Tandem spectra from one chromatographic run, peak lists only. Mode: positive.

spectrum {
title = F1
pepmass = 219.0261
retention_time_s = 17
Peak m/z & rel_int \\
98.9725 & 0.04 \\
104.0695 & 0.06 \\
116.0586 & 0.10 \\
117.0759 & 0.06 \\
126.0901 & 0.08 \\
128.0671 & 0.06 \\
161.0958 & 0.06 \\
172.0966 & 0.31 \\
200.0286 & 0.06 \\
219.0269 & 1.00 \\
}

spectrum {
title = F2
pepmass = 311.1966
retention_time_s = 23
Peak m/z & rel_int \\
121.0650 & 0.08 \\
144.1014 & 1.00 \\
145.1053 & 0.08 \\
146.1055 & 0.03 \\
166.9571 & 0.02 \\
191.0262 & 0.02 \\
227.9912 & 0.02 \\
232.0726 & 0.02 \\
234.9633 & 0.02 \\
239.9462 & 0.02 \\
248.9902 & 0.03 \\
252.9614 & 0.03 \\
263.0706 & 0.03 \\
264.9796 & 0.02 \\
284.9828 & 0.03 \\
291.0697 & 0.02 \\
}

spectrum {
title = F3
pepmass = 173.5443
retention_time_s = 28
Peak m/z & rel_int \\
98.9732 & 0.06 \\
112.9968 & 0.04 \\
115.0083 & 0.05 \\
118.9776 & 0.03 \\
119.0156 & 0.13 \\
122.0188 & 0.05 \\
124.9861 & 0.05 \\
139.0330 & 0.02 \\
145.0499 & 0.07 \\
150.0132 & 0.03 \\
151.0228 & 0.03 \\
157.0411 & 0.03 \\
161.0137 & 0.03 \\
162.0337 & 0.17 \\
162.1450 & 0.03 \\
166.9566 & 0.03 \\
171.0407 & 1.00 \\
172.0443 & 0.07 \\
}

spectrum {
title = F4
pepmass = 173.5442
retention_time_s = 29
Peak m/z & rel_int \\
119.0179 & 0.02 \\
128.0250 & 0.03 \\
130.0396 & 0.04 \\
133.0110 & 0.02 \\
134.9863 & 0.02 \\
137.0284 & 0.03 \\
140.9848 & 0.02 \\
148.0390 & 0.07 \\
150.0136 & 0.05 \\
151.0330 & 0.03 \\
157.0441 & 0.02 \\
158.9904 & 0.02 \\
162.0370 & 0.23 \\
171.0415 & 1.00 \\
172.0412 & 0.05 \\
}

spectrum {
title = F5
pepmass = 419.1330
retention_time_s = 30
Peak m/z & rel_int \\
85.0289 & 0.71 \\
97.0256 & 0.23 \\
143.0017 & 0.20 \\
145.0497 & 0.74 \\
146.0533 & 0.29 \\
163.0585 & 0.28 \\
185.0087 & 0.23 \\
203.0209 & 0.45 \\
221.0352 & 0.47 \\
234.0599 & 0.20 \\
243.0596 & 0.17 \\
263.0416 & 0.53 \\
286.0856 & 0.68 \\
305.0598 & 0.19 \\
307.0213 & 0.18 \\
323.0646 & 0.36 \\
409.0987 & 1.00 \\
410.1108 & 0.21 \\
}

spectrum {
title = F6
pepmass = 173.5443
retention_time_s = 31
Peak m/z & rel_int \\
127.0113 & 0.03 \\
137.0298 & 0.03 \\
139.0328 & 0.03 \\
150.0151 & 0.05 \\
162.0363 & 0.24 \\
171.0413 & 1.00 \\
}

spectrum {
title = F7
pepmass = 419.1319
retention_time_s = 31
Peak m/z & rel_int \\
85.0273 & 0.17 \\
127.0359 & 0.12 \\
145.0491 & 0.47 \\
170.0895 & 0.09 \\
185.0135 & 0.09 \\
203.0203 & 0.22 \\
219.0160 & 0.09 \\
221.0338 & 0.17 \\
234.0572 & 0.13 \\
234.9974 & 0.09 \\
260.0597 & 0.10 \\
263.0462 & 0.19 \\
286.0735 & 0.30 \\
305.0540 & 0.12 \\
323.0686 & 0.15 \\
380.9826 & 0.10 \\
409.0992 & 1.00 \\
410.1057 & 0.11 \\
}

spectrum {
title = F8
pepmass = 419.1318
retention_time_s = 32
Peak m/z & rel_int \\
85.0263 & 0.42 \\
97.0276 & 0.35 \\
127.0404 & 0.26 \\
145.0481 & 0.77 \\
146.0545 & 0.22 \\
185.0111 & 0.19 \\
203.0199 & 0.49 \\
221.0318 & 0.38 \\
234.0554 & 0.31 \\
245.0300 & 0.28 \\
263.0471 & 0.27 \\
286.0804 & 0.97 \\
305.0525 & 0.30 \\
323.0637 & 0.19 \\
341.0779 & 0.48 \\
365.0752 & 0.30 \\
409.1075 & 1.00 \\
410.1166 & 0.40 \\
}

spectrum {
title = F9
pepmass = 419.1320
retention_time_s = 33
Peak m/z & rel_int \\
85.0278 & 0.49 \\
97.0291 & 0.16 \\
127.0368 & 0.20 \\
145.0494 & 0.48 \\
185.0115 & 0.09 \\
203.0234 & 0.17 \\
221.0343 & 0.20 \\
234.0648 & 0.16 \\
245.0326 & 0.13 \\
263.0476 & 0.30 \\
286.0460 & 0.08 \\
286.0802 & 1.00 \\
293.0291 & 0.09 \\
321.0361 & 0.07 \\
323.0675 & 0.13 \\
341.0779 & 0.08 \\
409.1023 & 0.42 \\
410.1033 & 0.21 \\
}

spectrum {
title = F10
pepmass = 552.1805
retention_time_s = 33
Peak m/z & rel_int \\
85.0281 & 0.03 \\
127.0397 & 0.04 \\
145.0485 & 0.08 \\
163.0574 & 0.03 \\
185.0440 & 0.04 \\
203.0192 & 0.03 \\
203.0520 & 0.14 \\
267.1066 & 0.03 \\
284.1328 & 0.14 \\
286.0804 & 0.11 \\
289.0887 & 1.00 \\
290.0924 & 0.10 \\
409.1078 & 0.06 \\
419.1339 & 0.05 \\
}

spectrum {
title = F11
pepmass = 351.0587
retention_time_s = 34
Peak m/z & rel_int \\
124.9927 & 0.31 \\
142.9985 & 0.29 \\
158.9967 & 0.32 \\
161.0138 & 0.49 \\
185.0113 & 0.24 \\
203.0216 & 0.76 \\
220.0306 & 0.22 \\
221.0331 & 0.90 \\
245.0347 & 0.33 \\
263.0480 & 0.29 \\
264.0461 & 0.22 \\
289.0826 & 0.41 \\
290.0954 & 0.22 \\
305.0588 & 0.50 \\
323.0688 & 0.87 \\
341.0777 & 0.40 \\
349.1422 & 0.22 \\
351.0598 & 1.00 \\
}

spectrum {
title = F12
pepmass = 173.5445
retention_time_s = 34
Peak m/z & rel_int \\
115.0059 & 0.02 \\
119.0140 & 0.03 \\
127.0404 & 0.03 \\
128.0213 & 0.02 \\
130.0234 & 0.03 \\
137.0273 & 0.03 \\
148.0388 & 0.05 \\
150.0108 & 0.04 \\
161.0107 & 0.04 \\
162.0380 & 0.20 \\
171.0421 & 1.00 \\
}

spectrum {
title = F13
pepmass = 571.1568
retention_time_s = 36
Peak m/z & rel_int \\
124.9888 & 0.09 \\
185.0104 & 0.17 \\
203.0225 & 0.28 \\
220.0304 & 0.11 \\
221.0361 & 0.28 \\
261.0270 & 0.10 \\
263.0422 & 0.15 \\
264.0495 & 0.10 \\
289.0908 & 0.26 \\
303.0737 & 0.09 \\
305.0600 & 0.39 \\
323.0663 & 0.23 \\
341.0743 & 0.13 \\
365.0763 & 0.26 \\
383.0884 & 0.09 \\
409.0903 & 0.15 \\
438.1034 & 0.14 \\
571.1588 & 1.00 \\
}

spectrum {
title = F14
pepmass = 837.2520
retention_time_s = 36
Peak m/z & rel_int \\
185.0110 & 0.04 \\
203.0216 & 0.09 \\
245.0348 & 0.06 \\
263.0412 & 0.04 \\
305.0506 & 0.10 \\
323.0617 & 0.07 \\
341.0763 & 0.04 \\
365.0777 & 0.03 \\
409.1096 & 0.11 \\
411.1004 & 0.03 \\
438.1056 & 0.06 \\
467.1143 & 0.05 \\
571.0411 & 0.03 \\
571.1526 & 1.00 \\
571.6677 & 0.03 \\
572.1585 & 0.34 \\
573.1553 & 0.06 \\
575.1427 & 0.03 \\
}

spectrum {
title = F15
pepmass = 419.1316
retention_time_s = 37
Peak m/z & rel_int \\
85.0280 & 0.31 \\
97.0280 & 0.07 \\
109.0286 & 0.07 \\
127.0372 & 0.21 \\
143.0015 & 0.09 \\
145.0494 & 0.50 \\
185.0118 & 0.13 \\
203.0209 & 0.30 \\
221.0316 & 0.18 \\
234.9897 & 0.08 \\
245.0335 & 0.13 \\
263.0421 & 0.25 \\
286.0805 & 0.42 \\
305.0557 & 0.15 \\
323.0616 & 0.13 \\
341.0769 & 0.08 \\
409.0984 & 1.00 \\
410.1097 & 0.13 \\
}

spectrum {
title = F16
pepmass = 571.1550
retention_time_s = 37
Peak m/z & rel_int \\
185.0094 & 0.15 \\
203.0198 & 0.39 \\
221.0333 & 0.30 \\
245.0337 & 0.24 \\
263.0464 & 0.13 \\
277.0715 & 0.10 \\
289.0894 & 0.16 \\
305.0532 & 0.48 \\
323.0636 & 0.38 \\
341.0731 & 0.17 \\
365.0800 & 0.18 \\
384.0912 & 0.10 \\
409.1031 & 0.22 \\
411.1115 & 0.11 \\
425.0873 & 0.10 \\
438.0952 & 0.30 \\
507.0517 & 0.11 \\
571.1522 & 1.00 \\
}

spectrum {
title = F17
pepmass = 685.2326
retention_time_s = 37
Peak m/z & rel_int \\
85.0283 & 0.16 \\
97.0265 & 0.07 \\
127.0378 & 0.06 \\
145.0503 & 0.37 \\
163.0592 & 0.09 \\
185.0143 & 0.09 \\
203.0215 & 0.18 \\
263.0464 & 0.08 \\
286.0835 & 0.38 \\
287.0843 & 0.07 \\
323.0643 & 0.10 \\
367.1089 & 0.12 \\
369.3387 & 0.07 \\
409.0984 & 0.46 \\
410.1094 & 0.10 \\
419.1311 & 1.00 \\
420.1363 & 0.11 \\
571.1540 & 0.34 \\
}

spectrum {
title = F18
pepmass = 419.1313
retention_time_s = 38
Peak m/z & rel_int \\
85.0268 & 0.31 \\
91.0386 & 0.10 \\
97.0263 & 0.09 \\
124.9913 & 0.19 \\
127.0375 & 0.37 \\
145.0491 & 0.64 \\
185.0134 & 0.24 \\
203.0219 & 0.27 \\
221.0291 & 0.11 \\
234.0550 & 0.12 \\
245.0314 & 0.18 \\
263.0393 & 0.19 \\
286.0776 & 0.27 \\
287.0568 & 0.08 \\
323.0645 & 0.12 \\
341.0749 & 0.13 \\
409.1046 & 1.00 \\
410.1093 & 0.15 \\
}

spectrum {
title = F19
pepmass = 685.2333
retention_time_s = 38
Peak m/z & rel_int \\
145.0472 & 0.11 \\
203.0293 & 0.20 \\
221.0368 & 0.13 \\
263.0156 & 0.13 \\
264.0483 & 0.10 \\
272.0269 & 0.16 \\
286.0733 & 0.15 \\
305.0552 & 0.13 \\
311.0734 & 0.10 \\
313.2582 & 0.12 \\
323.0413 & 0.14 \\
409.0970 & 0.28 \\
419.1319 & 1.00 \\
420.1339 & 0.16 \\
436.3230 & 0.12 \\
438.0926 & 0.10 \\
571.1484 & 0.25 \\
681.6071 & 0.13 \\
}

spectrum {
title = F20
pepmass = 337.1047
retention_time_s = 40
Peak m/z & rel_int \\
111.0802 & 0.04 \\
146.9874 & 0.04 \\
187.0447 & 0.04 \\
201.0300 & 0.05 \\
233.0720 & 0.06 \\
250.9245 & 0.04 \\
254.0452 & 0.05 \\
254.8837 & 0.06 \\
263.0803 & 0.04 \\
282.8874 & 0.05 \\
291.0648 & 0.07 \\
294.9118 & 0.09 \\
296.7406 & 0.04 \\
296.9166 & 0.11 \\
308.8684 & 0.05 \\
335.0379 & 0.05 \\
335.2366 & 0.05 \\
337.1069 & 1.00 \\
}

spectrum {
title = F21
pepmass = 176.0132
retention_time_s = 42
Peak m/z & rel_int \\
84.9572 & 0.26 \\
152.9884 & 0.24 \\
156.9919 & 0.37 \\
158.0037 & 0.29 \\
158.9586 & 0.31 \\
160.0730 & 1.00 \\
166.9841 & 0.30 \\
}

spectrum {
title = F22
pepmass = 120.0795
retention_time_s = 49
Peak m/z & rel_int \\
102.0544 & 0.08 \\
115.0023 & 0.06 \\
120.0805 & 1.00 \\
}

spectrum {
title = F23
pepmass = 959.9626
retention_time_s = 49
Peak m/z & rel_int \\
256.9584 & 0.06 \\
339.9074 & 0.10 \\
371.9636 & 0.12 \\
424.4825 & 0.06 \\
496.8758 & 0.08 \\
504.1968 & 0.08 \\
507.4925 & 0.10 \\
646.7374 & 0.07 \\
649.9915 & 0.07 \\
729.5627 & 0.08 \\
764.1538 & 0.07 \\
833.1788 & 0.09 \\
849.1653 & 0.07 \\
894.8203 & 0.09 \\
922.0121 & 0.31 \\
940.9500 & 0.06 \\
957.9796 & 0.10 \\
959.9662 & 1.00 \\
}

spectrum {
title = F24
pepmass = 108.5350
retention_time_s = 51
Peak m/z & rel_int \\
87.0034 & 0.36 \\
98.5130 & 1.00 \\
99.5128 & 0.10 \\
105.0035 & 0.06 \\
}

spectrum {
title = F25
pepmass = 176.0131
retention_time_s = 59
Peak m/z & rel_int \\
104.0071 & 0.35 \\
125.0019 & 0.32 \\
132.0310 & 0.19 \\
134.0401 & 0.31 \\
147.9989 & 0.24 \\
152.0603 & 0.32 \\
156.8716 & 0.13 \\
156.9583 & 0.65 \\
158.9647 & 0.17 \\
161.0527 & 0.31 \\
165.0012 & 0.21 \\
172.9700 & 0.37 \\
176.0170 & 1.00 \\
}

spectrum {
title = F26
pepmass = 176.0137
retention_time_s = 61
Peak m/z & rel_int \\
84.9583 & 0.54 \\
106.9927 & 0.54 \\
108.9368 & 0.59 \\
111.0067 & 0.62 \\
122.9514 & 0.65 \\
129.9807 & 0.62 \\
130.0036 & 0.68 \\
142.0750 & 0.73 \\
148.0337 & 0.84 \\
148.9805 & 0.54 \\
149.9804 & 0.81 \\
150.0171 & 0.65 \\
153.9994 & 0.62 \\
156.9406 & 0.51 \\
156.9641 & 0.49 \\
158.0085 & 0.73 \\
158.9625 & 0.81 \\
176.0121 & 1.00 \\
}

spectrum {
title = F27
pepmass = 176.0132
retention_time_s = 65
Peak m/z & rel_int \\
82.0292 & 0.27 \\
104.0062 & 0.15 \\
106.9900 & 0.35 \\
125.0007 & 0.12 \\
131.0245 & 0.19 \\
133.9688 & 0.18 \\
141.0037 & 0.12 \\
148.9806 & 0.18 \\
156.9586 & 0.33 \\
157.9620 & 0.18 \\
158.0038 & 0.59 \\
176.0163 & 1.00 \\
}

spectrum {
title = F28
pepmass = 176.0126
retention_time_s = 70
Peak m/z & rel_int \\
106.8793 & 0.20 \\
106.9889 & 0.22 \\
107.1334 & 0.24 \\
122.0211 & 0.26 \\
125.0015 & 0.41 \\
143.0133 & 0.27 \\
145.0107 & 0.27 \\
150.0148 & 0.27 \\
156.9574 & 0.31 \\
158.0080 & 0.45 \\
160.0769 & 0.38 \\
174.1599 & 0.42 \\
176.0136 & 1.00 \\
}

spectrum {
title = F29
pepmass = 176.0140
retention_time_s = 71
Peak m/z & rel_int \\
84.9603 & 0.27 \\
106.9880 & 0.40 \\
113.0340 & 0.32 \\
130.0072 & 0.47 \\
130.9696 & 0.43 \\
156.9617 & 0.32 \\
158.0022 & 0.85 \\
158.9684 & 0.48 \\
159.0051 & 0.30 \\
159.9455 & 0.32 \\
176.0117 & 1.00 \\
}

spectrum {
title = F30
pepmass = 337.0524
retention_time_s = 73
Peak m/z & rel_int \\
83.0866 & 0.01 \\
105.0313 & 0.04 \\
106.0468 & 0.02 \\
127.0371 & 0.01 \\
146.0742 & 0.01 \\
192.0671 & 0.01 \\
198.0116 & 0.02 \\
203.0383 & 0.03 \\
215.0186 & 0.01 \\
248.9362 & 0.02 \\
253.1481 & 0.01 \\
256.9270 & 0.02 \\
258.9001 & 0.01 \\
260.9391 & 0.01 \\
297.0549 & 0.01 \\
311.0368 & 0.02 \\
319.0176 & 0.03 \\
337.0536 & 1.00 \\
}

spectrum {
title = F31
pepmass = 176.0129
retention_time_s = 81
Peak m/z & rel_int \\
84.9655 & 0.54 \\
113.9615 & 0.46 \\
134.9476 & 0.54 \\
145.0269 & 0.38 \\
146.9608 & 0.32 \\
149.0549 & 0.59 \\
150.0177 & 0.80 \\
155.0226 & 1.00 \\
156.9718 & 0.36 \\
158.0047 & 0.75 \\
159.9716 & 0.41 \\
162.0312 & 0.62 \\
166.9694 & 0.50 \\
}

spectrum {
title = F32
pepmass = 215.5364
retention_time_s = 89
Peak m/z & rel_int \\
97.9958 & 0.16 \\
115.0410 & 0.14 \\
119.0176 & 0.15 \\
125.9807 & 0.11 \\
161.0710 & 0.12 \\
162.0143 & 0.23 \\
170.0371 & 0.12 \\
171.0253 & 0.61 \\
171.0594 & 0.13 \\
176.9830 & 0.15 \\
177.0114 & 0.11 \\
180.0244 & 0.14 \\
180.0862 & 0.27 \\
189.0923 & 0.14 \\
191.0328 & 0.11 \\
192.0468 & 1.00 \\
192.9854 & 0.11 \\
206.9777 & 0.12 \\
}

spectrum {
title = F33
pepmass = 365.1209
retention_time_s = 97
Peak m/z & rel_int \\
114.0575 & 0.07 \\
131.0516 & 0.06 \\
147.0433 & 0.06 \\
151.1006 & 0.06 \\
155.0212 & 0.06 \\
169.1266 & 0.06 \\
177.0557 & 0.07 \\
186.0930 & 0.07 \\
247.0504 & 0.05 \\
267.0508 & 0.07 \\
283.1754 & 0.06 \\
285.0192 & 0.06 \\
293.1132 & 0.05 \\
298.1400 & 0.09 \\
323.8729 & 0.06 \\
363.0616 & 0.06 \\
363.0966 & 0.05 \\
365.1167 & 1.00 \\
}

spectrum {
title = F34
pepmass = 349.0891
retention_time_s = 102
Peak m/z & rel_int \\
83.0839 & 0.33 \\
85.0629 & 0.32 \\
97.0679 & 0.30 \\
106.0366 & 0.40 \\
143.0324 & 0.38 \\
153.1294 & 1.00 \\
177.0513 & 0.28 \\
189.1487 & 0.36 \\
218.9488 & 0.25 \\
219.0431 & 0.43 \\
228.9334 & 0.27 \\
246.8888 & 0.28 \\
249.0986 & 0.27 \\
261.1516 & 0.30 \\
299.0229 & 0.38 \\
303.0029 & 0.32 \\
326.9128 & 0.33 \\
330.1415 & 0.30 \\
}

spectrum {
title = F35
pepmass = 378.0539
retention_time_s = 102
Peak m/z & rel_int \\
95.0500 & 0.17 \\
105.0336 & 1.00 \\
115.0880 & 0.12 \\
127.0350 & 0.17 \\
151.0379 & 0.17 \\
161.0963 & 0.13 \\
174.0928 & 0.25 \\
177.0540 & 0.39 \\
200.1115 & 0.20 \\
201.0025 & 0.12 \\
218.1155 & 0.87 \\
229.0018 & 0.19 \\
237.0295 & 0.20 \\
337.0486 & 0.56 \\
354.2896 & 0.12 \\
359.0432 & 0.35 \\
373.0358 & 0.13 \\
378.0498 & 0.28 \\
}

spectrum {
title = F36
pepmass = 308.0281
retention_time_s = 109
Peak m/z & rel_int \\
85.0279 & 0.13 \\
127.0359 & 0.18 \\
177.0227 & 0.13 \\
177.0561 & 1.00 \\
214.0843 & 0.12 \\
235.0357 & 0.13 \\
244.9964 & 0.15 \\
258.0844 & 0.15 \\
262.0828 & 0.14 \\
265.9966 & 0.14 \\
275.0797 & 0.13 \\
279.0648 & 0.49 \\
284.0666 & 0.14 \\
285.0471 & 0.12 \\
288.0647 & 0.13 \\
291.0430 & 0.13 \\
305.9837 & 0.19 \\
306.0940 & 0.18 \\
}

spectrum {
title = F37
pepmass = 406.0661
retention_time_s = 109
Peak m/z & rel_int \\
81.0727 & 0.05 \\
87.0436 & 0.07 \\
110.9698 & 0.06 \\
117.0352 & 0.08 \\
145.0307 & 0.15 \\
149.0594 & 0.12 \\
162.0233 & 0.08 \\
177.0531 & 1.00 \\
178.0557 & 0.13 \\
195.0800 & 0.06 \\
199.0404 & 0.16 \\
233.0239 & 0.10 \\
251.0246 & 0.06 \\
262.0167 & 0.06 \\
314.0359 & 0.05 \\
333.1611 & 0.05 \\
371.1502 & 0.08 \\
384.4182 & 0.06 \\
}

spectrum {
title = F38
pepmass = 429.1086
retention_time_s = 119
Peak m/z & rel_int \\
82.0697 & 0.10 \\
172.0959 & 0.10 \\
177.0557 & 0.12 \\
194.9880 & 0.09 \\
223.0272 & 0.12 \\
235.1012 & 0.10 \\
253.1051 & 0.29 \\
271.1271 & 0.32 \\
272.1219 & 0.19 \\
297.0963 & 0.33 \\
314.9803 & 0.10 \\
315.1118 & 1.00 \\
316.1168 & 0.24 \\
333.1114 & 0.12 \\
343.1211 & 0.11 \\
355.1275 & 0.15 \\
361.3881 & 0.10 \\
386.8691 & 0.12 \\
}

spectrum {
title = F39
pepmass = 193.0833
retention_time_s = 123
Peak m/z & rel_int \\
106.0082 & 0.05 \\
161.0362 & 0.13 \\
165.9597 & 0.04 \\
169.9803 & 0.07 \\
170.0410 & 0.07 \\
193.0833 & 1.00 \\
}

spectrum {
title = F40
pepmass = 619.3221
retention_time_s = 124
Peak m/z & rel_int \\
155.1155 & 0.13 \\
200.1055 & 0.11 \\
203.1101 & 0.09 \\
324.0613 & 0.12 \\
325.0708 & 0.19 \\
327.0895 & 0.09 \\
352.0599 & 0.17 \\
355.0782 & 0.22 \\
367.0794 & 0.22 \\
379.0867 & 0.14 \\
433.0938 & 0.09 \\
439.0997 & 0.13 \\
457.1174 & 0.11 \\
469.1231 & 0.18 \\
487.1095 & 0.10 \\
540.0009 & 0.09 \\
601.3143 & 0.26 \\
619.3192 & 1.00 \\
}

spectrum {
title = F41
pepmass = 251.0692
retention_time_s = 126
Peak m/z & rel_int \\
85.0300 & 0.02 \\
118.0648 & 0.04 \\
120.0793 & 0.71 \\
146.0603 & 0.24 \\
147.0508 & 0.03 \\
174.9670 & 0.02 \\
188.0721 & 0.11 \\
192.0634 & 0.06 \\
200.0812 & 0.03 \\
201.0062 & 0.02 \\
206.0159 & 0.04 \\
206.0818 & 1.00 \\
207.0837 & 0.22 \\
233.9947 & 0.02 \\
234.0809 & 0.09 \\
234.9484 & 0.02 \\
235.0793 & 0.03 \\
235.1016 & 0.02 \\
}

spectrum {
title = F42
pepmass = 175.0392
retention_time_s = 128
Peak m/z & rel_int \\
84.9630 & 0.34 \\
91.0583 & 0.31 \\
120.0804 & 0.81 \\
130.0412 & 0.36 \\
133.0025 & 0.45 \\
141.0166 & 0.39 \\
146.0600 & 0.30 \\
148.9881 & 0.42 \\
156.9697 & 0.62 \\
157.9263 & 0.31 \\
158.0015 & 0.22 \\
164.0273 & 0.52 \\
165.0020 & 0.31 \\
169.9913 & 0.42 \\
170.0353 & 0.58 \\
173.0337 & 1.00 \\
}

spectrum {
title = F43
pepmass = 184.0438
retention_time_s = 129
Peak m/z & rel_int \\
81.0715 & 0.07 \\
90.9445 & 0.12 \\
97.9686 & 0.42 \\
107.0483 & 0.10 \\
113.9648 & 0.11 \\
115.9771 & 0.09 \\
129.9987 & 0.06 \\
131.9716 & 0.06 \\
141.9553 & 0.23 \\
142.9874 & 0.11 \\
143.9928 & 0.08 \\
153.0723 & 0.08 \\
159.9678 & 1.00 \\
165.0935 & 0.10 \\
172.9711 & 0.17 \\
174.9907 & 0.22 \\
177.0447 & 0.11 \\
184.0471 & 0.10 \\
}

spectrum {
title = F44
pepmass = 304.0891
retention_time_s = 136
Peak m/z & rel_int \\
74.9410 & 0.12 \\
85.0279 & 0.14 \\
119.0452 & 0.26 \\
161.0580 & 1.00 \\
191.0649 & 0.27 \\
193.0799 & 0.16 \\
219.0145 & 0.20 \\
229.0747 & 0.12 \\
237.0240 & 0.15 \\
255.0395 & 0.19 \\
256.0645 & 0.12 \\
259.1007 & 0.16 \\
269.9298 & 0.12 \\
280.0773 & 0.16 \\
281.9140 & 0.17 \\
289.0855 & 0.17 \\
295.0642 & 0.11 \\
295.0882 & 0.35 \\
}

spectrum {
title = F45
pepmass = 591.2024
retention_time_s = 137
Peak m/z & rel_int \\
180.0756 & 0.07 \\
305.0998 & 0.06 \\
314.8968 & 0.05 \\
327.0850 & 0.06 \\
337.1062 & 0.12 \\
351.1055 & 0.17 \\
365.1214 & 0.07 \\
366.1300 & 0.08 \\
369.0252 & 0.05 \\
385.0898 & 0.05 \\
397.1071 & 0.06 \\
430.1487 & 0.07 \\
551.8730 & 0.06 \\
571.2188 & 0.09 \\
578.9957 & 0.06 \\
588.0820 & 0.08 \\
589.2184 & 0.08 \\
591.2017 & 1.00 \\
}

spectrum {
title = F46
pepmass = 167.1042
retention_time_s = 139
Peak m/z & rel_int \\
84.9570 & 0.29 \\
95.0861 & 0.04 \\
120.9532 & 0.03 \\
125.9871 & 0.22 \\
143.8625 & 0.05 \\
143.9952 & 0.22 \\
155.0688 & 0.07 \\
156.0337 & 0.04 \\
161.8797 & 0.04 \\
161.9841 & 0.03 \\
162.0049 & 0.04 \\
167.1047 & 1.00 \\
}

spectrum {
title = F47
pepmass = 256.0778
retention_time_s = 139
Peak m/z & rel_int \\
98.9714 & 0.58 \\
105.0708 & 0.37 \\
116.9868 & 0.41 \\
121.1015 & 0.38 \\
147.1091 & 0.37 \\
177.0084 & 1.00 \\
178.0106 & 0.41 \\
195.0167 & 0.38 \\
201.0535 & 0.42 \\
203.0027 & 0.38 \\
207.1369 & 0.46 \\
209.0310 & 0.37 \\
215.0721 & 0.36 \\
216.1188 & 0.42 \\
217.0453 & 0.67 \\
229.0480 & 0.70 \\
235.0709 & 0.38 \\
252.9541 & 0.58 \\
}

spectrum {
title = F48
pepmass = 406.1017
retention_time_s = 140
Peak m/z & rel_int \\
121.0274 & 0.14 \\
140.9836 & 0.13 \\
146.0573 & 0.11 \\
180.0767 & 0.11 \\
231.1126 & 0.11 \\
255.0280 & 0.13 \\
261.0847 & 0.17 \\
282.0750 & 0.15 \\
283.0803 & 0.13 \\
288.0310 & 0.10 \\
290.9885 & 0.12 \\
303.0859 & 0.11 \\
326.0622 & 0.10 \\
352.8648 & 0.11 \\
377.0500 & 0.22 \\
378.0572 & 0.13 \\
395.0578 & 0.16 \\
406.0990 & 1.00 \\
}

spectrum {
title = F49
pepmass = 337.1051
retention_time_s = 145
Peak m/z & rel_int \\
133.1001 & 0.04 \\
146.9925 & 0.04 \\
157.0064 & 0.04 \\
176.0245 & 0.04 \\
177.0010 & 0.05 \\
179.0284 & 0.03 \\
181.0535 & 0.05 \\
210.8616 & 0.05 \\
231.0079 & 0.04 \\
266.0355 & 0.04 \\
266.1196 & 0.04 \\
271.1347 & 0.03 \\
294.0419 & 0.04 \\
305.0958 & 0.05 \\
312.9321 & 0.14 \\
317.0672 & 0.06 \\
332.9433 & 0.04 \\
337.1040 & 1.00 \\
}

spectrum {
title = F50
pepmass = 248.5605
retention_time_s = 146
Peak m/z & rel_int \\
124.9898 & 0.06 \\
143.0011 & 0.12 \\
151.0394 & 1.00 \\
152.0411 & 0.05 \\
158.9928 & 0.06 \\
161.0117 & 0.10 \\
177.0074 & 0.07 \\
179.0221 & 0.13 \\
185.0133 & 0.11 \\
202.9861 & 0.05 \\
203.0227 & 0.21 \\
221.0326 & 0.11 \\
237.0535 & 0.39 \\
238.0699 & 0.06 \\
239.0438 & 0.04 \\
243.3030 & 0.03 \\
246.0158 & 0.04 \\
246.0565 & 0.25 \\
}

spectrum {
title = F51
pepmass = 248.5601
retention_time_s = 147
Peak m/z & rel_int \\
124.9852 & 0.09 \\
125.0070 & 0.10 \\
132.9556 & 0.10 \\
145.0060 & 0.15 \\
145.0256 & 0.11 \\
147.0317 & 0.10 \\
151.0396 & 1.00 \\
179.0225 & 0.16 \\
203.0271 & 0.16 \\
219.0197 & 0.09 \\
220.0605 & 0.10 \\
221.0328 & 0.12 \\
226.0422 & 0.11 \\
238.0478 & 0.11 \\
239.0402 & 0.10 \\
245.0463 & 0.11 \\
245.9927 & 0.13 \\
246.0515 & 0.10 \\
}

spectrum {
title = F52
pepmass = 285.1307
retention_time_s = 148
Peak m/z & rel_int \\
124.9919 & 0.03 \\
147.0471 & 0.05 \\
155.0675 & 0.04 \\
159.0023 & 0.03 \\
177.0631 & 0.03 \\
180.0112 & 0.02 \\
181.0486 & 0.10 \\
196.0482 & 0.02 \\
197.0409 & 0.02 \\
206.1341 & 0.03 \\
227.0912 & 0.04 \\
252.0572 & 0.06 \\
252.0908 & 0.03 \\
259.9464 & 0.03 \\
261.0599 & 0.04 \\
262.9448 & 0.02 \\
275.0551 & 0.03 \\
285.1302 & 1.00 \\
}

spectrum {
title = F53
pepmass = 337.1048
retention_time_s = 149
Peak m/z & rel_int \\
133.1035 & 0.06 \\
137.0596 & 0.08 \\
158.9966 & 0.06 \\
167.0704 & 0.08 \\
178.0545 & 0.06 \\
186.0663 & 0.06 \\
203.0228 & 0.10 \\
229.0526 & 0.09 \\
254.8529 & 0.05 \\
256.0705 & 0.08 \\
258.0426 & 0.05 \\
269.8876 & 0.06 \\
286.9090 & 0.07 \\
287.0569 & 0.18 \\
317.0572 & 0.11 \\
333.0464 & 0.05 \\
335.0706 & 0.19 \\
337.1047 & 1.00 \\
}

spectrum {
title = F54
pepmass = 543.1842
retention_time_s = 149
Peak m/z & rel_int \\
137.0619 & 0.07 \\
177.0549 & 0.16 \\
207.0633 & 0.10 \\
220.0977 & 0.07 \\
256.9963 & 0.06 \\
261.0262 & 0.07 \\
337.1084 & 0.09 \\
353.1784 & 0.08 \\
395.4830 & 0.09 \\
442.4789 & 0.10 \\
487.1854 & 0.11 \\
498.4930 & 0.28 \\
498.9921 & 0.12 \\
507.5002 & 0.88 \\
510.0033 & 0.15 \\
518.9959 & 0.08 \\
541.2225 & 0.07 \\
543.1839 & 1.00 \\
}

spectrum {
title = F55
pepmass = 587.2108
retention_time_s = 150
Peak m/z & rel_int \\
145.0281 & 0.12 \\
177.0547 & 0.27 \\
199.0369 & 0.28 \\
232.0675 & 0.05 \\
233.0268 & 0.14 \\
287.0504 & 0.05 \\
329.0639 & 0.05 \\
353.1757 & 0.05 \\
381.1759 & 0.05 \\
382.1732 & 0.05 \\
409.0741 & 0.17 \\
410.0786 & 0.06 \\
441.1183 & 0.06 \\
441.1883 & 0.08 \\
471.2079 & 0.05 \\
483.2010 & 0.05 \\
585.1241 & 0.55 \\
587.2091 & 1.00 \\
}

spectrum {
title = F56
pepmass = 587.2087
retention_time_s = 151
Peak m/z & rel_int \\
177.0531 & 0.68 \\
199.0369 & 0.74 \\
233.0236 & 0.55 \\
249.1166 & 0.19 \\
269.1432 & 0.11 \\
295.0533 & 0.11 \\
342.0295 & 0.19 \\
382.0504 & 0.12 \\
409.0704 & 0.21 \\
410.0757 & 0.11 \\
441.1924 & 0.19 \\
460.2065 & 0.13 \\
520.0405 & 0.13 \\
530.6563 & 0.11 \\
543.2261 & 0.16 \\
569.1870 & 0.13 \\
585.1295 & 1.00 \\
587.2121 & 0.88 \\
}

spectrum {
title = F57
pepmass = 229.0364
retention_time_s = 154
Peak m/z & rel_int \\
85.0268 & 0.26 \\
97.0281 & 0.60 \\
105.0163 & 0.27 \\
109.0281 & 0.33 \\
127.0398 & 0.69 \\
144.0573 & 0.22 \\
145.0469 & 0.26 \\
159.0440 & 0.31 \\
173.0547 & 0.25 \\
175.0393 & 1.00 \\
187.0360 & 0.22 \\
194.9736 & 0.30 \\
201.0520 & 0.26 \\
212.9810 & 0.32 \\
213.0504 & 0.78 \\
214.0640 & 0.78 \\
227.0283 & 0.26 \\
229.0330 & 0.79 \\
}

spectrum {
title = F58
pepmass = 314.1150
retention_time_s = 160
Peak m/z & rel_int \\
113.9604 & 0.25 \\
128.0608 & 0.18 \\
129.0727 & 0.18 \\
137.0620 & 0.25 \\
143.0826 & 0.18 \\
149.0594 & 1.00 \\
171.9909 & 0.25 \\
174.0666 & 0.16 \\
179.0899 & 0.16 \\
216.0730 & 0.21 \\
229.0781 & 0.21 \\
229.1049 & 0.25 \\
252.0853 & 0.26 \\
261.0860 & 0.32 \\
273.0897 & 0.57 \\
288.9223 & 0.18 \\
301.1676 & 0.19 \\
305.1008 & 0.23 \\
}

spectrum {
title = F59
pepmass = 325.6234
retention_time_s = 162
Peak m/z & rel_int \\
145.0665 & 0.45 \\
168.0841 & 0.46 \\
178.0572 & 0.48 \\
190.0026 & 0.61 \\
195.1207 & 0.74 \\
198.0585 & 0.47 \\
206.0721 & 0.49 \\
209.0509 & 0.49 \\
215.0798 & 0.87 \\
238.0860 & 0.49 \\
241.0503 & 0.46 \\
251.0947 & 0.53 \\
271.0985 & 0.94 \\
273.0886 & 1.00 \\
282.0898 & 0.88 \\
285.0974 & 0.87 \\
305.1245 & 0.75 \\
309.9020 & 0.48 \\
}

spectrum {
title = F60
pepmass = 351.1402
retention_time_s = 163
Peak m/z & rel_int \\
126.9982 & 0.24 \\
147.0421 & 0.11 \\
161.0121 & 0.07 \\
180.0524 & 0.06 \\
183.0170 & 0.07 \\
193.0575 & 0.07 \\
237.0326 & 0.13 \\
244.0186 & 0.07 \\
247.0844 & 0.08 \\
247.1318 & 0.37 \\
248.1397 & 0.13 \\
265.1365 & 0.22 \\
271.0575 & 0.08 \\
296.0827 & 0.13 \\
305.0804 & 0.11 \\
305.1143 & 0.11 \\
349.1399 & 0.18 \\
351.1443 & 1.00 \\
}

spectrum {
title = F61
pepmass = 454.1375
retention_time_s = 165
Peak m/z & rel_int \\
164.1569 & 0.15 \\
177.0056 & 0.14 \\
179.0682 & 0.14 \\
207.1001 & 0.20 \\
224.0495 & 0.14 \\
255.1280 & 0.27 \\
263.0865 & 0.25 \\
271.0396 & 0.15 \\
271.0571 & 0.14 \\
271.1253 & 0.18 \\
281.0989 & 0.27 \\
299.1187 & 1.00 \\
300.1142 & 0.17 \\
317.1280 & 0.82 \\
367.1067 & 0.15 \\
385.1168 & 0.60 \\
403.1252 & 0.36 \\
424.0606 & 0.16 \\
}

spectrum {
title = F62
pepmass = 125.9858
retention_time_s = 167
Peak m/z & rel_int \\
81.0671 & 0.05 \\
84.9587 & 1.00 \\
117.0544 & 0.08 \\
120.9768 & 0.07 \\
123.9861 & 0.12 \\
}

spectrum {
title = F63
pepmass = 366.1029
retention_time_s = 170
Peak m/z & rel_int \\
153.0178 & 0.29 \\
154.0206 & 0.07 \\
161.0138 & 0.06 \\
177.0519 & 0.22 \\
179.0379 & 0.06 \\
201.0071 & 0.07 \\
203.0201 & 0.12 \\
207.0645 & 0.10 \\
219.0173 & 0.10 \\
237.0268 & 0.11 \\
261.0528 & 0.08 \\
303.0861 & 0.53 \\
304.0871 & 0.10 \\
325.0772 & 0.62 \\
334.0803 & 0.73 \\
343.0861 & 1.00 \\
344.0878 & 0.07 \\
359.0439 & 0.06 \\
}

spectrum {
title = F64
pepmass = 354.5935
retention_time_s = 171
Peak m/z & rel_int \\
153.0175 & 0.25 \\
171.0269 & 0.07 \\
175.0372 & 0.07 \\
177.0529 & 0.23 \\
185.0086 & 0.08 \\
194.0746 & 0.09 \\
201.0538 & 0.45 \\
219.0211 & 0.07 \\
237.0292 & 0.15 \\
303.0848 & 0.41 \\
304.0938 & 0.07 \\
305.0841 & 0.17 \\
306.0846 & 0.10 \\
325.0766 & 0.39 \\
325.3209 & 0.10 \\
334.0793 & 0.76 \\
343.0867 & 1.00 \\
344.0929 & 0.09 \\
}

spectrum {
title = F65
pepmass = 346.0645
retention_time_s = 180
Peak m/z & rel_int \\
83.0495 & 0.09 \\
131.0709 & 0.09 \\
144.9795 & 0.09 \\
162.0871 & 0.10 \\
181.0502 & 0.10 \\
195.0110 & 0.15 \\
195.0399 & 0.09 \\
215.2294 & 0.10 \\
222.0291 & 0.11 \\
238.9264 & 0.10 \\
261.0245 & 0.10 \\
302.9980 & 0.09 \\
324.0635 & 0.09 \\
325.0651 & 0.14 \\
332.0525 & 0.24 \\
333.0696 & 0.22 \\
340.0765 & 0.11 \\
346.0610 & 1.00 \\
}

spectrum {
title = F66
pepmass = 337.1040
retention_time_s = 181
Peak m/z & rel_int \\
152.0593 & 0.07 \\
177.0524 & 0.08 \\
180.0381 & 0.05 \\
182.9863 & 0.05 \\
204.0123 & 0.06 \\
207.0328 & 0.07 \\
207.0624 & 0.09 \\
233.0431 & 0.07 \\
256.0361 & 0.07 \\
272.0648 & 0.11 \\
276.0834 & 0.11 \\
282.0938 & 0.07 \\
290.8937 & 0.05 \\
295.9170 & 0.05 \\
304.0051 & 0.05 \\
305.0742 & 0.06 \\
335.3470 & 0.05 \\
337.1041 & 1.00 \\
}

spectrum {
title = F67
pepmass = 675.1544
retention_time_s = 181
Peak m/z & rel_int \\
84.0779 & 0.08 \\
167.0688 & 0.11 \\
177.0540 & 0.36 \\
189.0540 & 0.09 \\
201.0526 & 0.29 \\
201.1048 & 0.08 \\
213.0030 & 0.09 \\
306.0862 & 0.13 \\
326.1064 & 0.10 \\
355.1193 & 0.24 \\
356.1155 & 0.24 \\
357.1265 & 0.17 \\
365.0555 & 0.09 \\
407.0532 & 0.10 \\
419.1562 & 0.09 \\
511.1288 & 0.11 \\
518.1584 & 0.10 \\
675.1599 & 1.00 \\
}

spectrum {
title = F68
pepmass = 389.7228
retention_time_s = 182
Peak m/z & rel_int \\
86.0969 & 0.04 \\
130.0616 & 0.04 \\
159.0898 & 0.06 \\
161.0942 & 0.03 \\
165.0957 & 0.03 \\
170.0602 & 0.03 \\
175.0405 & 0.03 \\
254.1631 & 0.03 \\
272.7952 & 0.03 \\
298.1638 & 0.08 \\
303.9582 & 0.03 \\
340.2137 & 0.09 \\
351.2136 & 0.03 \\
354.1984 & 0.07 \\
369.1081 & 0.04 \\
375.7238 & 0.13 \\
381.7170 & 0.03 \\
389.7212 & 1.00 \\
}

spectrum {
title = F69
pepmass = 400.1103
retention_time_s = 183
Peak m/z & rel_int \\
117.0713 & 0.13 \\
121.0003 & 0.14 \\
137.0640 & 0.12 \\
153.0496 & 0.14 \\
167.0803 & 0.18 \\
177.0544 & 1.00 \\
282.8885 & 0.14 \\
287.1064 & 0.14 \\
294.0818 & 0.16 \\
339.0574 & 0.16 \\
339.0857 & 0.23 \\
359.1740 & 0.17 \\
361.0111 & 0.12 \\
371.1196 & 0.12 \\
383.1217 & 0.14 \\
385.0753 & 0.22 \\
385.1016 & 0.24 \\
391.1031 & 0.13 \\
}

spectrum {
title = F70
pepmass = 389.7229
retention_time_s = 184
Peak m/z & rel_int \\
125.0580 & 0.13 \\
184.1225 & 0.14 \\
229.0842 & 0.18 \\
241.1094 & 0.16 \\
264.0962 & 0.14 \\
283.0852 & 0.17 \\
311.1269 & 0.14 \\
315.1186 & 0.15 \\
337.1132 & 0.22 \\
339.1170 & 0.18 \\
340.2113 & 0.26 \\
341.1884 & 0.14 \\
341.7136 & 0.14 \\
355.0407 & 0.15 \\
370.1533 & 0.15 \\
371.2355 & 0.13 \\
375.7230 & 0.19 \\
389.7239 & 1.00 \\
}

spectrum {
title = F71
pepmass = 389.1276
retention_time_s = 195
Peak m/z & rel_int \\
149.0231 & 0.09 \\
158.9968 & 0.20 \\
176.0507 & 0.10 \\
201.0064 & 0.12 \\
207.0651 & 0.11 \\
222.0670 & 0.20 \\
231.0721 & 0.17 \\
263.0395 & 0.08 \\
265.0831 & 0.09 \\
276.0740 & 0.20 \\
285.0752 & 0.18 \\
294.0893 & 0.22 \\
302.0773 & 0.10 \\
319.0934 & 0.10 \\
337.1037 & 1.00 \\
339.1274 & 0.11 \\
349.1371 & 0.14 \\
378.0871 & 0.10 \\
}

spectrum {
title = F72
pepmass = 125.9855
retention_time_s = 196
Peak m/z & rel_int \\
84.9594 & 1.00 \\
85.9655 & 0.12 \\
102.9696 & 0.16 \\
102.9870 & 0.13 \\
106.9639 & 0.09 \\
120.9443 & 0.11 \\
}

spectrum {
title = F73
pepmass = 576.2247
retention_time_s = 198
Peak m/z & rel_int \\
88.0405 & 0.10 \\
132.0112 & 0.11 \\
145.0570 & 0.06 \\
171.0785 & 0.05 \\
173.0909 & 0.08 \\
177.0569 & 0.12 \\
188.0836 & 0.06 \\
192.0325 & 0.44 \\
193.0408 & 0.07 \\
261.1217 & 0.05 \\
345.1380 & 0.05 \\
345.2302 & 0.06 \\
445.1948 & 0.05 \\
489.1696 & 0.05 \\
539.2586 & 0.05 \\
573.1542 & 0.06 \\
574.2633 & 0.05 \\
576.2254 & 1.00 \\
}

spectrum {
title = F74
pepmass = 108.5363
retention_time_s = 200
Peak m/z & rel_int \\
86.9385 & 0.72 \\
87.0047 & 0.78 \\
91.9806 & 0.88 \\
96.0084 & 0.97 \\
105.0118 & 1.00 \\
}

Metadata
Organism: Citrus sinensis
MS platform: maXis 4G
Preparation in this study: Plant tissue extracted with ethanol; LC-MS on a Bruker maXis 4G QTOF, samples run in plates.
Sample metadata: material: Budwood; strain: Hamlin
Study: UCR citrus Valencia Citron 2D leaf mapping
